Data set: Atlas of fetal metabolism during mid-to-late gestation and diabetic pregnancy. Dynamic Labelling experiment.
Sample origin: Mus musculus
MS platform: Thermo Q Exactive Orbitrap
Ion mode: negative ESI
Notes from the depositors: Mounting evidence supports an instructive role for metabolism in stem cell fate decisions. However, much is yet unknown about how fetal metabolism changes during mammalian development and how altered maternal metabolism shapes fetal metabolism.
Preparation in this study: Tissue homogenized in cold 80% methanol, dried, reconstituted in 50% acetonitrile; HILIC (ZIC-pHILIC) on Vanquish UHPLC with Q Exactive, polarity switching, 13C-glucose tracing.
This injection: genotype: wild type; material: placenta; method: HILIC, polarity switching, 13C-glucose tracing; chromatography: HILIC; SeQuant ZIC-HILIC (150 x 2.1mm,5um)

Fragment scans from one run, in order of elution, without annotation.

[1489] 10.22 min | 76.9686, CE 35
(76.9685,999), (59.9658,6)

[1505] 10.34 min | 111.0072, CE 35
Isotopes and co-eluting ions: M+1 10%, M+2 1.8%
(68.9942,999), (85.0278,157), (94.9787,117), (64.8395,104), (82.8053,104), (61.5218,100),
(100.6789,95), (62.7942,94), (65.1178,90), (74.5594,89)

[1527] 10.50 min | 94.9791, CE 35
(76.9685,999), (94.9790,561)

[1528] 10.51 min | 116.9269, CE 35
(116.9269,999), (99.9242,216), (73.0280,33), (60.9916,16)

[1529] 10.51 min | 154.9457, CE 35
(154.9456,999), (111.0072,75), (67.0175,16), (83.0123,15), (79.0826,12)

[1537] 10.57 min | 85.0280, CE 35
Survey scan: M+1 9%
(85.0279,999), (60.5764,70), (67.0168,67), (75.9377,67), (67.1048,61), (73.1703,55)

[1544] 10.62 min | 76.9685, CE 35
(76.9685,999), (59.9658,11)

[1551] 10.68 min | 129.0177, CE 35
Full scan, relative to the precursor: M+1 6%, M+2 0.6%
(85.0279,999), (58.9924,180), (68.9942,137), (129.0175,66), (122.8809,10)

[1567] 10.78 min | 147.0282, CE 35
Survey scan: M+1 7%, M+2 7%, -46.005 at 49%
(87.0072,999), (147.0280,965), (85.0280,787), (129.0174,285), (103.0386,165), (59.0123,161),
(138.1645,147), (57.0331,127), (84.0769,106)

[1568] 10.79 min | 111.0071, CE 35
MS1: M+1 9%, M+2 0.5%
(68.9942,999), (94.9791,197), (76.9684,100)

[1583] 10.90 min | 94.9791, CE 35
(76.9685,999), (94.9790,558)

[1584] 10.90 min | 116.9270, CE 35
(116.9269,999), (99.9242,215), (73.0278,21), (60.9916,5)

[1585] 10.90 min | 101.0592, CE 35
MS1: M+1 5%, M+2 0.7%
(101.0592,999), (56.9942,71), (60.9914,47), (57.0332,13), (70.0210,13)

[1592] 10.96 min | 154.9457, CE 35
(154.9459,999), (111.0073,26), (71.0125,9), (136.9472,8), (76.9687,8), (132.1566,6),
(106.8782,6)

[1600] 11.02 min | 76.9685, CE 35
(76.9685,999), (59.9658,7)

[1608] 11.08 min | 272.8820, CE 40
(116.9269,999), (254.8715,34), (236.8608,27), (99.9242,21), (272.8817,11)

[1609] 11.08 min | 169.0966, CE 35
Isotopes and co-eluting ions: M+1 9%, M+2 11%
(169.0968,999), (96.9679,115), (78.9575,74), (125.0957,72), (87.0074,47)

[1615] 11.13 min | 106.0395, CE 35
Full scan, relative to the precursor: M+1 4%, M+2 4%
(106.0395,999), (65.0131,135), (64.0178,92), (82.1654,19), (94.2112,17), (92.1364,16),
(66.4838,16), (66.3838,16)

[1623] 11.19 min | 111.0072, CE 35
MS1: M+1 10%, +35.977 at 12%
(68.9942,999), (94.9790,160), (85.0277,97), (58.1392,85), (70.3009,80)

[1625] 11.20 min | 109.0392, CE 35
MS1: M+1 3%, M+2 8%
(67.0172,999), (83.0122,851), (100.1034,394), (68.0525,349)

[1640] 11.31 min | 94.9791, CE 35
(76.9685,999), (94.9790,514)

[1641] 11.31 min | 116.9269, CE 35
(116.9269,999), (99.9242,203), (73.0279,9)

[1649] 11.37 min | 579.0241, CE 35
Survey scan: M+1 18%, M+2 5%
(158.9239,999), (78.9575,974), (111.0183,696), (402.9932,421), (96.9681,411), (384.9833,407),
(272.9557,381), (323.0281,249), (305.0160,194), (254.9897,164)

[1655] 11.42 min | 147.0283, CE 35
(147.0271,999), (85.0278,691), (87.0072,595), (61.9868,291), (138.0136,279), (102.1399,261),
(76.9897,253), (61.9195,235)

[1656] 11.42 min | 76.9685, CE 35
(76.9685,999), (59.9658,8)

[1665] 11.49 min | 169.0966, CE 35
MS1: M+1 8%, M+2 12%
(169.0968,999), (78.9574,117), (71.0124,107), (125.0958,81), (142.0388,33)

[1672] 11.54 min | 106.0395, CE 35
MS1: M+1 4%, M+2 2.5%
(106.0395,999), (65.0130,130), (64.0178,98), (72.9877,18)

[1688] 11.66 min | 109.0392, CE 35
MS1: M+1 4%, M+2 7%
(83.0120,999), (67.0174,679), (68.0128,665), (82.8713,483)

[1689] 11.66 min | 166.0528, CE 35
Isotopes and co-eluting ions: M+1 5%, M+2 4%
(166.0528,999), (79.9558,350), (80.9636,30)

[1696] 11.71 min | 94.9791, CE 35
(76.9685,999), (94.9790,512)

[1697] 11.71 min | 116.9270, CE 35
(116.9269,999), (99.9242,215), (73.0280,16), (60.9916,7)

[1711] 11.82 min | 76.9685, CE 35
(76.9685,999), (59.9657,7), (58.9703,5)

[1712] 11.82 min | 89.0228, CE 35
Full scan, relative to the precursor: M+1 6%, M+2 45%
(89.0228,999), (71.0121,66), (73.0100,41), (65.0624,31)

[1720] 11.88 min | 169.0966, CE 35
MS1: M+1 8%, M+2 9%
(169.0968,999), (71.0122,106), (125.0957,69), (60.9276,35), (92.8718,35), (141.8626,31)

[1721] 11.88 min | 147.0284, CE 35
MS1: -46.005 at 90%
(147.0277,999), (85.0280,842), (87.0070,709), (129.0179,585), (68.9941,451), (110.8506,391),
(61.9866,353), (65.0131,300)

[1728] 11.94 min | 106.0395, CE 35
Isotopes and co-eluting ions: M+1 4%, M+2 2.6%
(106.0395,999), (65.0130,151), (64.0176,97), (100.5107,15), (94.6129,14), (61.5100,13)

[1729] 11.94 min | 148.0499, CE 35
(79.9563,999), (74.6939,982), (123.0856,973), (79.6387,846), (71.8095,800), (98.0836,769),
(69.7273,706), (50.7946,685)

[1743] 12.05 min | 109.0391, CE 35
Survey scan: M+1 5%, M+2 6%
(84.3781,999), (84.1449,874), (80.1100,868), (103.3378,801), (70.5235,763)

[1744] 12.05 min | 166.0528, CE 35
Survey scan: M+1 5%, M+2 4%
(166.0527,999), (79.9557,346), (80.9635,37)

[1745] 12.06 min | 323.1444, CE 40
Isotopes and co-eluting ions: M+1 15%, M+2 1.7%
(89.0227,999), (143.0810,715), (71.0122,565), (101.0228,410), (113.0229,282), (59.0123,255),
(119.0335,167), (72.9914,140), (323.1445,101), (256.8993,80)

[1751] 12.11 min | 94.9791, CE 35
(76.9685,999), (94.9790,531)

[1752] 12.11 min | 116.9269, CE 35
(116.9269,999), (99.9242,210), (73.0279,13)

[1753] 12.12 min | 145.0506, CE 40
(85.0280,999), (61.9868,746), (87.0076,644), (131.1613,564), (83.0821,546)

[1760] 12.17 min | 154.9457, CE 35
(154.9459,999), (76.9687,13), (136.9350,6)

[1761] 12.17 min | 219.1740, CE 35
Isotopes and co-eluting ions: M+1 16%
(219.1741,999), (78.9578,16), (170.0879,13), (173.1599,12), (125.9108,12), (77.0792,12),
(145.9272,12)

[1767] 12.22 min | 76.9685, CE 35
(76.9685,999), (59.9657,6), (58.9703,5)

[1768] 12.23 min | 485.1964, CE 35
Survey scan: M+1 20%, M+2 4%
(221.0652,999), (101.0227,440), (485.1968,312), (89.0227,252), (143.0810,240), (71.0122,164),
(119.0332,159), (179.0541,129), (131.0333,102), (59.0124,97)

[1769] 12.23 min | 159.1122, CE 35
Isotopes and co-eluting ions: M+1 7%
(159.1124,999), (78.9575,186), (118.9405,27), (113.0595,19), (106.0392,15), (98.9726,14),
(72.9314,13)

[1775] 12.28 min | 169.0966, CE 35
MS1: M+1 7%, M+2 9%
(169.0968,999), (125.0955,72), (71.0124,59), (103.0879,36), (82.0284,33)

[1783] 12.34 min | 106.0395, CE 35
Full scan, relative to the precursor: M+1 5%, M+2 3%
(106.0394,999), (65.0130,127), (64.0178,78), (96.5359,17), (51.6733,15), (102.4596,15),
(101.4134,14), (53.8722,13), (55.2756,13)

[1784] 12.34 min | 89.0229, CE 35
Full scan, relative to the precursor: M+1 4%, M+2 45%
(89.0228,999), (73.0099,130), (71.0121,54), (86.0312,43)

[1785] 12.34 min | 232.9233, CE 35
(214.9114,999), (232.9231,545), (67.9159,23)

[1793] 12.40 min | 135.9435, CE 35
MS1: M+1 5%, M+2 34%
(109.9404,999), (135.9434,699), (50.9585,26)

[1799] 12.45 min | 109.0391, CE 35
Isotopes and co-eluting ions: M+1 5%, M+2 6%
(102.3637,999), (83.0121,993), (91.1854,946), (109.0407,819), (72.4392,760), (54.3393,711),
(53.8504,609), (59.0744,581)

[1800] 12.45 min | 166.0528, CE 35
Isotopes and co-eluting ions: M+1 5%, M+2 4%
(166.0528,999), (79.9558,374), (80.9636,28)

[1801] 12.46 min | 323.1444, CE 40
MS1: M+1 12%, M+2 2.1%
(89.0228,999), (143.0808,736), (101.0227,565), (71.0123,431), (59.0123,411), (119.0332,224),
(113.0229,200), (296.9072,123), (323.1437,119), (72.9913,104)

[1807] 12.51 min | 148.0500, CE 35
(136.4686,999), (115.4993,915), (76.2577,882), (98.0605,878), (52.2243,835), (88.5748,832),
(72.5629,818), (51.1349,753)

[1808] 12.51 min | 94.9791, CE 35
(76.9685,999), (94.9790,495)

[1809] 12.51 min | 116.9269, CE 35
(116.9269,999), (99.9242,222), (73.0280,20), (60.9916,8)

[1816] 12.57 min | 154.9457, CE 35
(154.9460,999), (76.9687,7), (136.9361,5), (134.8436,5)

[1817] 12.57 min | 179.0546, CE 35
(156.9193,999), (161.0438,834), (179.0544,668), (87.0069,640), (122.9662,494), (138.9083,443),
(140.8634,379), (56.9943,326), (57.0672,281)

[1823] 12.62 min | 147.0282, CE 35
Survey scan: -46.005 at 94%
(147.0277,999), (87.0073,541), (85.0279,538), (129.0178,497), (105.0435,395), (116.1247,333),
(95.8778,306)

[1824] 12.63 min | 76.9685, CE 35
(76.9685,999), (59.9658,8)

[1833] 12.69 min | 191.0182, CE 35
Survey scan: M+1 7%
(111.0072,999), (87.0072,522), (85.0278,282), (129.0177,73), (191.0177,52), (57.0330,36),
(130.9967,26), (94.1016,20), (99.0150,20), (70.0997,20)

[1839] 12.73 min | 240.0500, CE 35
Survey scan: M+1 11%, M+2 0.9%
(110.0231,999), (128.0338,73), (111.0071,23)

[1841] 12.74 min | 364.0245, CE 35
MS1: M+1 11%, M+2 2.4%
(260.0141,999), (284.0140,726), (194.0414,609), (111.0072,520), (194.0056,297), (166.0470,289),
(238.0318,266), (285.9931,258), (129.0177,192), (258.0350,182)

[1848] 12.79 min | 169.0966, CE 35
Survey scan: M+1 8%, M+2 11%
(169.0968,999), (125.0954,66), (71.0120,53), (101.9098,34)

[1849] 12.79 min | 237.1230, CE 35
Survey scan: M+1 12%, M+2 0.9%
(237.1233,999), (193.1332,149), (78.9578,21), (87.9852,19)

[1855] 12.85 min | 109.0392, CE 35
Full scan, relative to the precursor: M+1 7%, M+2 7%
(101.2408,999), (71.7065,957), (100.6119,855), (63.5673,802), (59.9334,751), (53.4074,748),
(50.5735,719)

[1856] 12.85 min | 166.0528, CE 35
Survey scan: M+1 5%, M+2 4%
(166.0527,999), (79.9558,334), (80.9636,33)

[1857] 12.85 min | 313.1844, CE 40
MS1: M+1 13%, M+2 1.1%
(145.0966,999)

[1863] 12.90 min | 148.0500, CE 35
(106.0394,999), (134.7330,557), (75.6921,511), (80.3934,499), (136.7372,484), (101.5775,456),
(68.6535,416)

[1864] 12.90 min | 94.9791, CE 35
(76.9685,999), (94.9791,504)

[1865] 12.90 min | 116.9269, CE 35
(116.9269,999), (99.9242,225), (73.0278,32), (60.9915,10)

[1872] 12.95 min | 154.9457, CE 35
(154.9456,999), (76.9685,12)

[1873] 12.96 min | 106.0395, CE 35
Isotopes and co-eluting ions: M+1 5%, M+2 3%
(106.0395,999), (65.0129,146), (64.0178,73), (69.0561,19)

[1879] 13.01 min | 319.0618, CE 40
(145.0966,999), (154.9457,266), (172.9563,115), (84.0068,21), (259.2875,19), (74.0029,19)

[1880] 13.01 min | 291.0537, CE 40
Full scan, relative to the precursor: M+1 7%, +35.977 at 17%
(145.0966,999), (181.0580,182), (163.0476,90), (287.0235,55), (231.9810,52), (79.9557,30),
(116.9104,27), (225.0506,27), (153.8870,27), (255.9251,25)

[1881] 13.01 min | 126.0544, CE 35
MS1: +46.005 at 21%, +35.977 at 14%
(92.9317,999), (70.8892,960), (57.9683,896), (71.8816,893)

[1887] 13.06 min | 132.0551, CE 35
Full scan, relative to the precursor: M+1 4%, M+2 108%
(115.9191,999), (115.0022,462), (71.0122,265), (106.0398,120), (91.0286,96), (103.1397,69),
(103.9679,62)

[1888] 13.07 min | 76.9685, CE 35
(76.9685,999), (59.9657,6)

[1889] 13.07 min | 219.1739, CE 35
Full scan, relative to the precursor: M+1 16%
(219.1740,999), (96.2182,12), (134.6651,11), (119.6282,11)

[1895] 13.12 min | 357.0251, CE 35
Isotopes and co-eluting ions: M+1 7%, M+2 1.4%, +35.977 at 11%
(145.0968,999), (206.9481,911), (327.0158,489), (188.9375,457), (287.0221,222), (338.8536,133),
(163.0469,116), (151.1612,100)

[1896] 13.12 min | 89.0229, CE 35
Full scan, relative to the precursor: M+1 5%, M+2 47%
(89.0229,999), (73.0100,89), (56.5661,45), (65.5109,41), (68.3362,39), (52.2968,38)

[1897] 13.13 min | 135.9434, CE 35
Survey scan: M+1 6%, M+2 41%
(109.9404,999), (135.9435,653), (109.0390,37), (106.0392,37), (81.9780,33), (118.0391,30),
(81.0434,29), (67.0285,27)

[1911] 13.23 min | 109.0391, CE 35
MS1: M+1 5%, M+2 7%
(68.0124,999), (75.2003,954), (85.8807,911), (91.4269,896), (67.9057,880), (78.1754,858),
(60.4460,852), (50.2714,849), (53.2304,835), (58.3217,807)

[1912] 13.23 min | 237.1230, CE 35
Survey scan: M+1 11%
(237.1232,999), (193.1332,154), (218.9096,27), (78.9576,21), (69.0733,17), (93.0204,17)

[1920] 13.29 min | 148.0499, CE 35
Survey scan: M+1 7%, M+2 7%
(106.0392,999), (85.9050,890), (94.8762,803), (63.0838,741)

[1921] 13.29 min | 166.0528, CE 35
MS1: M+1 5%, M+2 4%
(166.0527,999), (79.9557,359), (80.9636,33)

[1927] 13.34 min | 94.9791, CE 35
(76.9685,999), (94.9790,501)

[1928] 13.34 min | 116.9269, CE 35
(116.9269,999), (99.9242,202), (73.0279,25), (60.9916,8)

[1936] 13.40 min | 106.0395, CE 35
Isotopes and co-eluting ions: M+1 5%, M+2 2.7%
(106.0394,999), (65.0130,140), (64.0178,93), (77.0607,13)

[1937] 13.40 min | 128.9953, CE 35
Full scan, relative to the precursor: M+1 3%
(128.9953,999), (58.9924,724), (68.9942,607), (85.0278,90), (122.9024,28)

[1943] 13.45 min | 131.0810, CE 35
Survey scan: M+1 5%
(131.0809,999), (113.0703,11), (87.0437,11), (85.0281,7), (83.0598,6), (57.0681,6)

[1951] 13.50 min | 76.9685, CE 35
(76.9685,999), (58.9703,5), (59.9657,5)

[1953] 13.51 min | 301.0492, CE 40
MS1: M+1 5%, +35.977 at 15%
(178.0583,999), (195.0850,105), (131.0812,22), (90.0062,21), (184.2073,19), (140.9498,18),
(157.0299,18)

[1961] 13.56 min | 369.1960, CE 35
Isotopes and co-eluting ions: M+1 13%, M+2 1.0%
(131.0810,999), (173.1028,515), (156.0762,62), (154.9582,37), (342.9048,26), (154.9464,24),
(137.0557,20), (113.8935,18)

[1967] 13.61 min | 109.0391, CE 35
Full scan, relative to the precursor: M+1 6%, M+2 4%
(68.0128,999), (56.7774,526), (55.1306,515)

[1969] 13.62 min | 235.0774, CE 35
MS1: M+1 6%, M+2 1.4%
(178.0582,999), (195.0847,288), (193.0689,184), (233.0626,159), (220.1460,137), (216.9088,108),
(177.0905,103), (187.0558,69), (218.0938,39), (72.0076,38)

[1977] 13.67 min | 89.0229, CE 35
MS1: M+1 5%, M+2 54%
(89.0228,999), (73.0099,119), (79.9478,42), (50.0267,34)

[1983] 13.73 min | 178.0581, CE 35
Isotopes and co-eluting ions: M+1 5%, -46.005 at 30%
(87.0071,999), (161.0440,993), (156.9187,831), (140.9764,508), (56.9286,365)

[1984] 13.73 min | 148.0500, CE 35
(106.0391,999), (140.8021,714), (125.1579,709), (115.4807,695), (122.4458,691)

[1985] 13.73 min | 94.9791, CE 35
(76.9685,999), (94.9790,497)

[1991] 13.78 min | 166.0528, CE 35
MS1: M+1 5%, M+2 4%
(166.0528,999), (79.9558,357), (80.9636,33)

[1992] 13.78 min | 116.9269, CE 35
(116.9269,999), (99.9242,205), (73.0279,31), (60.9916,13)

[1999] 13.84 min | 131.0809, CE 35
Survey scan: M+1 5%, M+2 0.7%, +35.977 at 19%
(131.0809,999), (87.0437,30), (89.0127,21), (85.0643,13), (122.8661,11), (121.8809,11),
(69.9000,10)

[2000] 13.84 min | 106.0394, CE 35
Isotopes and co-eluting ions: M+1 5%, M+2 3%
(106.0394,999), (65.0129,129), (64.0178,96), (79.0720,24)

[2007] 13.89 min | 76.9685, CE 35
(76.9685,999), (59.9658,9), (58.9703,7)

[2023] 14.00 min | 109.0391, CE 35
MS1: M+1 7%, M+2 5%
(68.0126,999), (67.0174,750), (56.2644,742), (73.1650,603)

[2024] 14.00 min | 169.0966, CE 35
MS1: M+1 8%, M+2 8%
(169.0968,999), (125.0952,54), (71.0122,54), (68.0124,26), (61.9509,19)

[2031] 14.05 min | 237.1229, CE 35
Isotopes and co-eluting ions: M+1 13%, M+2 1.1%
(237.1234,999), (193.1330,178), (166.0528,33), (78.9574,26), (152.1692,25), (151.0047,21),
(126.9561,20), (59.9743,18)

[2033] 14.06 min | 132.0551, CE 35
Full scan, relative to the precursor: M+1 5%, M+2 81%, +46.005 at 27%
(115.9190,999), (115.0020,213), (106.0392,123), (91.0287,71), (68.9940,57), (100.9739,51)

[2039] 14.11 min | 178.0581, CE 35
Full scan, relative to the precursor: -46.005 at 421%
(156.9194,999), (140.9765,756), (161.0446,722), (87.0072,625), (56.9945,576), (58.0858,360)

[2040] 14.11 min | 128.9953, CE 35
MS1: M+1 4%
(128.9953,999), (58.9924,755), (68.9942,659), (85.0279,75), (59.0125,28)

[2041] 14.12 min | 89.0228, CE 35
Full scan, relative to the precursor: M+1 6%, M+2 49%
(89.0228,999), (73.0099,117), (61.0353,43)

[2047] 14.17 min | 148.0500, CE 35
(61.2319,999), (97.3281,990), (133.9415,913), (69.6835,850), (126.0504,842), (129.5413,804),
(117.5971,802), (114.1822,802), (86.1154,789), (54.6440,737)

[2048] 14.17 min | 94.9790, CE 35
(76.9685,999), (94.9790,544)

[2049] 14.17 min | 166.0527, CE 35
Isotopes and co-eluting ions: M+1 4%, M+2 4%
(166.0527,999), (79.9557,377), (80.9636,27)
